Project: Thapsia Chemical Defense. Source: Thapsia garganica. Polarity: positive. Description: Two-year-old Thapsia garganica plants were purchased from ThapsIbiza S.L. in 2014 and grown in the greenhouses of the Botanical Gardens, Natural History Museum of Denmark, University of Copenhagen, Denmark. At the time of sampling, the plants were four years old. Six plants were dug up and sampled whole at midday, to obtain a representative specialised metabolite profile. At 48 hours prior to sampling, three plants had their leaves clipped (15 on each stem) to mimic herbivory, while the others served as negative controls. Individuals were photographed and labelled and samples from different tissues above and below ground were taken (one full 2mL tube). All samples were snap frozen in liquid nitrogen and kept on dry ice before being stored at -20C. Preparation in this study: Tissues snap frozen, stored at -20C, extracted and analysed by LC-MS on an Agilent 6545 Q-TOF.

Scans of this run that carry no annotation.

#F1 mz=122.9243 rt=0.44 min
93.5789 100

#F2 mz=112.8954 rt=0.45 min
45.5536 100
59.7687 62

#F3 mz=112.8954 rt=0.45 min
70.0656 100
56.8984 20

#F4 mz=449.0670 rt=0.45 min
381.0792 100
365.1049 82
203.0500 16
345.9643 12
161.0428 11
204.1697 6
188.1292 5
248.9945 5
422.3562 5
381.1699 4
365.3099 4

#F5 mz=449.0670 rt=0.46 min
203.0519 100
94.0304 25
209.9880 18
203.0844 17
380.2866 14
203.1052 6

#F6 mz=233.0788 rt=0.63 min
233.0779 100
207.9021 12
179.0656 10
169.1333 10
115.0061 9
187.0253 7
216.0288 5
109.0263 3
216.2018 2
136.1064 1
207.9585 1
169.1845 1
109.0486 1

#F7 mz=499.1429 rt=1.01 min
74.0247 100
277.1183 77
176.0403 76
203.0522 58
499.1395 52
229.0031 46
269.0589 44
192.0383 42
184.1241 40
133.0598 33
439.1212 30
173.1299 25
198.9590 21
253.0666 20
437.2525 18
79.9872 17
210.9211 16
74.1052 15
277.1491 14
169.0464 12
281.0558 11
74.0542 9
252.0410 9
471.2747 9
408.1025 8
406.9161 7
191.0981 6
74.0689 6

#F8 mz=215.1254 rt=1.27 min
150.9717 100
57.0681 93
155.0840 87
116.1061 80
169.0750 74
172.0904 56
83.9504 43
98.9731 33
53.9371 20
155.1103 16
155.1412 10
97.0749 9
151.0112 9
172.1593 6
151.0314 5
53.9543 4
169.1253 4

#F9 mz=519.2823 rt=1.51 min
519.2817 100
382.1491 72
338.1588 19
87.0791 7
475.2909 6
383.1549 5
131.1284 5
279.1446 3

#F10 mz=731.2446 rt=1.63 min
731.2446 100
461.1599 68
299.0909 51
121.0276 34
323.1277 28
429.1344 13
199.0760 13
161.0583 12
462.1627 8
599.1913 6
292.1023 5
323.0885 4
162.0656 4
277.1067 3
441.6895 3
177.0560 2
483.2800 2
323.9675 2
311.1232 2
121.0607 2
593.2096 2

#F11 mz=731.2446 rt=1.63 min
121.0282 100
429.1325 39
161.0595 13
291.1006 12
199.0739 9
137.0604 8
131.0482 5
65.0381 5
177.0552 4
162.0612 3

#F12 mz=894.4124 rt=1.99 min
251.1277 100
279.1230 91
233.1170 73
235.0963 66
191.1059 24
215.1061 22
145.1009 14
261.1122 12
173.0959 11
171.0800 10
190.0985 9
243.1013 6
127.0750 6
205.1226 5
217.0848 5
280.1244 4
187.1106 4
191.0704 4
43.0169 4
107.0486 3
163.1110 3
251.2068 3

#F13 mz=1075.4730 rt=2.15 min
549.2318 100
489.2099 36
389.1569 25
550.2355 7
371.1474 6
449.1799 6

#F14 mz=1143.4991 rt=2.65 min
575.2473 100
387.1417 93
635.2693 51
475.1945 50
255.0981 22
211.0723 12
487.1926 11
457.1848 10
535.2188 5
253.1220 5
388.1439 5
299.0880 5
325.1400 4
576.2523 4
575.3577 3
369.1323 3

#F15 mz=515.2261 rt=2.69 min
327.1563 100
111.0415 53
249.0887 53
179.0829 43
267.0990 16
355.1506 12
157.1011 10
267.1348 9
239.1053 8
111.0048 8
83.0102 7
328.1596 4

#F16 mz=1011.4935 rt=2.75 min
517.2413 100
1011.4923 18
327.1572 15
518.2441 5
355.1515 4

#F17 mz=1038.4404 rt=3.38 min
531.2202 100
530.2085 65
532.2241 64
529.2050 61
193.0833 5
195.0995 5
291.1233 4

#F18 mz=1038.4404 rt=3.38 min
195.0994 100
193.0832 75
83.0492 45
531.2205 45
291.1235 37
530.2082 29
532.2236 27
431.1682 26
529.2047 26
429.1526 15
196.1020 15
292.1259 13
194.0872 12
430.1551 10
432.1705 10
241.1049 5
84.0520 5
55.0541 4
173.1169 3

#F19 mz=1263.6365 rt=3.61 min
641.3365 100
640.3330 93
523.2540 16
463.2311 15
524.2560 15
1263.6327 13
464.2364 7
642.3401 6
563.2839 4
564.2866 4

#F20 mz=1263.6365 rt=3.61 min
523.2534 100
641.3336 87
463.2315 74
640.3325 74
464.2364 71
524.2573 55
563.2852 18
319.1543 15
259.0962 13
564.2905 13
447.2014 12
448.2024 10
143.0840 8
277.1059 7
366.1607 6
365.1588 6
347.1471 6
349.1631 6
645.2899 5
260.1721 5
161.0956 5
348.1541 4
359.1470 4
260.1000 3
71.0847 3

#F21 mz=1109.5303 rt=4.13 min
573.2672 100
559.2511 20
1109.5286 15
574.2691 4

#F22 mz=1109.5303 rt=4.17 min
573.2679 100
559.2515 26
1109.5280 16
574.2706 4

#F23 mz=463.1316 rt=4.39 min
281.0510 100
223.0634 80
207.0322 26
355.0697 25
149.0445 18
73.0462 17
266.9989 14
341.0171 5
297.0816 5
282.0513 4

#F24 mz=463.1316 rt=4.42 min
223.0638 100
297.0827 76
281.0515 70
355.0702 39
371.1013 36
149.0453 24
429.0886 7
207.0323 6
167.0552 5
341.0179 5
445.1198 3
282.0512 3
224.0648 3
356.0706 3

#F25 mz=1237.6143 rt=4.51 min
573.2671 100
1237.6133 31
687.3357 24
574.2710 4

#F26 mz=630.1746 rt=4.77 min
355.0702 100
371.1014 100
297.0826 83
223.0633 64
429.0884 38
281.0509 38
447.1002 21
225.0428 20
373.0806 18
595.1375 18
299.0615 18
445.1186 11
356.0704 6
266.9981 3

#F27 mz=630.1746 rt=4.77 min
281.0506 100
73.0462 84
266.9988 57
355.0710 54
207.0322 46
223.0636 38
341.0182 32
147.0656 13
282.0521 7
356.0698 5
265.0175 4
192.9803 4
267.0474 3
149.0437 3

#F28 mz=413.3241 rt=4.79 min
413.3204 100
69.0427 80
96.0892 65
145.1724 48
321.9001 31
186.9615 15
329.6580 8
145.0516 6

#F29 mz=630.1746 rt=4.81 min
355.0700 100
371.1013 90
297.0815 33
429.0885 31
223.0630 27
281.0504 25
225.0421 16
595.1368 16
445.1188 14
447.0992 12
373.0802 12
299.0619 12
630.1702 9
356.0685 5
389.1115 4
372.1019 4
73.0462 4
430.0889 4

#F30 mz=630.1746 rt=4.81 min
355.0695 100
371.1007 24
429.0879 23
281.0501 23
223.0629 22
297.0814 8
225.0431 5
356.0716 5
341.0192 4
73.0461 4
266.9986 4
355.1641 3

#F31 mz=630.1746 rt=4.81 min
73.0461 100
266.9984 81
281.0505 66
355.0693 66
207.0324 36
341.0161 26
223.0633 20
147.0648 14
356.0680 7
149.0437 5
265.0187 4
324.9876 4
268.9775 4
209.0087 4
73.0886 3
282.0491 3

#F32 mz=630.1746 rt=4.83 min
355.0696 100
371.1008 26
281.0517 24
223.0633 21
429.0879 21
297.0828 8
356.0694 6
266.9985 3
355.1623 3

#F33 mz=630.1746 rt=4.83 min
73.0465 100
281.0507 75
355.0699 62
266.9993 58
341.0175 48
207.0319 32
223.0632 21
147.0643 10
265.0164 3
73.0890 3
148.0644 3

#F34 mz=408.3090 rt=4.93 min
81.0180 100
250.1769 59
187.2251 23
94.0252 22
136.0727 19
186.2210 18
178.1195 17
164.1039 14
266.1708 13
206.1501 13
192.1363 13
150.0887 12
137.0811 8
151.0950 6
323.1593 6
367.1503 5
133.0849 4
221.1738 4
248.1605 4
108.0411 4
122.0570 4
95.0323 4
81.0515 3
179.1294 3
89.0589 3

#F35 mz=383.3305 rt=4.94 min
383.3261 100
365.3194 38
127.1107 30
161.1311 20
175.1483 16
135.1164 12
187.1476 9
149.1322 9
297.2552 8
159.1156 7
189.1637 7
121.1010 6
145.0999 6
109.1012 6
215.1784 6
147.1171 6
203.1791 6
301.2505 5
163.1474 5
281.2267 5
201.1610 4
43.0536 4
255.2116 4
165.1263 4
119.0836 3
43.0170 3
327.2671 3
366.3195 3

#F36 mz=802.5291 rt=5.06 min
630.3818 100
646.3745 51
422.3231 36
802.5287 35
756.5228 22
602.3853 14
201.0370 12
258.0708 10
288.0793 8
294.2419 7
600.3701 6
259.0762 5
528.3131 4
800.5095 4
529.3195 4
98.0576 4
647.3746 4
583.3677 4
321.2599 3
202.0440 3
646.5711 3
140.0662 3
320.2535 3
628.3696 3
520.3230 3
85.1012 3
351.2719 3

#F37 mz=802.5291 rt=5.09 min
630.3821 100
422.3240 80
802.5266 63
646.3776 63
756.5239 49
288.0826 18
201.0382 16
600.3708 16
583.3676 13
320.2547 12
351.2717 10
528.3120 10
602.3865 9
184.0719 8
203.0522 8
800.5208 8
728.5273 8
586.3539 7
529.3232 7
674.3705 7
424.2671 6
654.3575 6
632.0554 5
729.5215 5
642.3544 5
202.0463 5
601.3832 4
217.1432 4

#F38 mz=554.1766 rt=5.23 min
355.0704 100
223.0633 44
371.1011 37
281.0508 18
266.9991 15
73.0466 9
356.0693 7
297.0814 6
341.0166 5
207.0322 4
355.1628 4

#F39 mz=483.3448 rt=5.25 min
86.0961 100
483.3410 92
196.0753 89
323.2256 51
81.0669 25

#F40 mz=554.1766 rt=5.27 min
355.0703 100
223.0634 43
371.1013 40
281.0514 24
266.9991 11
73.0465 8
356.0709 6
297.0822 6
207.0319 3
341.0181 3

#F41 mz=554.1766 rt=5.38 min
355.0703 100
223.0632 48
371.1016 40
281.0510 29
266.9984 13
73.0460 12
356.0715 8
297.0805 7
429.0891 4
455.2049 4

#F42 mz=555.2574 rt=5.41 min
455.2042 100
356.0704 70
127.1107 39
372.1023 32
355.0700 28
223.0622 27
555.2582 21
357.0673 20
282.0503 18
83.0485 18
57.0689 17
291.1228 17
371.1004 17
281.0504 16
289.1082 15
224.0632 12
191.0696 12
73.0467 12
233.0835 11
433.2224 9
247.0957 8
373.0993 8
266.9991 7
456.2105 6
283.0509 5
207.0289 5
335.1867 5
311.0875 5

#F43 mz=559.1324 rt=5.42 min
559.1264 100
57.0699 96
443.4554 12
447.1444 12
321.2106 9
226.0620 9
288.1324 7
282.2741 7
82.0187 3

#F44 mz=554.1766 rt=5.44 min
355.0701 100
223.0630 60
281.0507 20
371.0997 19
266.9973 11
297.0814 10
429.0876 9
207.0309 7
73.0456 7
356.0721 5
45.0328 4
355.1497 3

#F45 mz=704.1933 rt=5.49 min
281.0511 100
355.0698 67
341.0185 55
223.0642 43
73.0467 42
266.9996 41
207.0322 34
147.0646 10
429.0878 10
149.0452 5
265.0190 4
282.0510 3
45.0339 3
342.0192 3

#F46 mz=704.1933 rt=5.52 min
355.0701 100
429.0885 80
371.1018 75
223.0639 72
281.0515 55
297.0826 28
445.1200 12
356.0715 9
225.0440 8
341.0169 6
73.0468 5
372.1028 5
267.0010 4
447.0991 4
299.0626 4
575.5067 3
167.0566 3

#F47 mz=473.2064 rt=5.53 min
193.0166 100
179.0016 56
207.0327 27
121.0133 15
281.0517 11
265.0186 9
149.0448 8
253.0210 8
73.0467 7
252.9823 4
193.0882 3

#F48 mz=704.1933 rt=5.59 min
355.0706 100
73.0469 76
341.0181 50
266.9995 48
281.0507 46
223.0630 39
207.0324 34
356.0706 13
429.0882 11
147.0652 9
149.0437 4
285.1466 4
209.0133 3
400.9818 3

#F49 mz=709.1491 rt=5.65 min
709.1464 100
385.1616 5
597.4831 3
134.9798 2
591.5187 1
301.2552 1
359.0651 1
102.0895 1
513.2319 1
574.4879 1
575.4983 1
649.3102 1
705.0050 1
100.0824 1
374.0967 1
568.0626 1
399.2484 1
313.2722 1
205.1930 1
705.0782 1
573.2870 1
261.2180 1

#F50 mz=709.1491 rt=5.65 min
709.1460 100
385.1615 87
365.2286 26
341.1696 9
323.1592 8
268.9918 7
360.0578 6
134.9801 6
429.2319 6
86.0960 5
85.0991 4
665.3971 4
153.1248 4
597.7233 3
309.2065 3
71.0841 3
385.2586 3
495.2617 3
215.1765 3
129.0690 3

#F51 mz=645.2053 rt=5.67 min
645.2037 100
335.1812 15
133.1004 13
431.3113 11
309.2212 9
587.3925 8
247.1326 7
241.0755 7
505.2196 7
238.0785 6
311.2568 5
319.2653 5
73.0479 5
277.2013 5
342.2050 5
483.2116 4
564.7833 3
335.2467 2
551.5553 2
406.2226 1
431.3689 1
238.1098 1
431.4278 1
587.4661 1
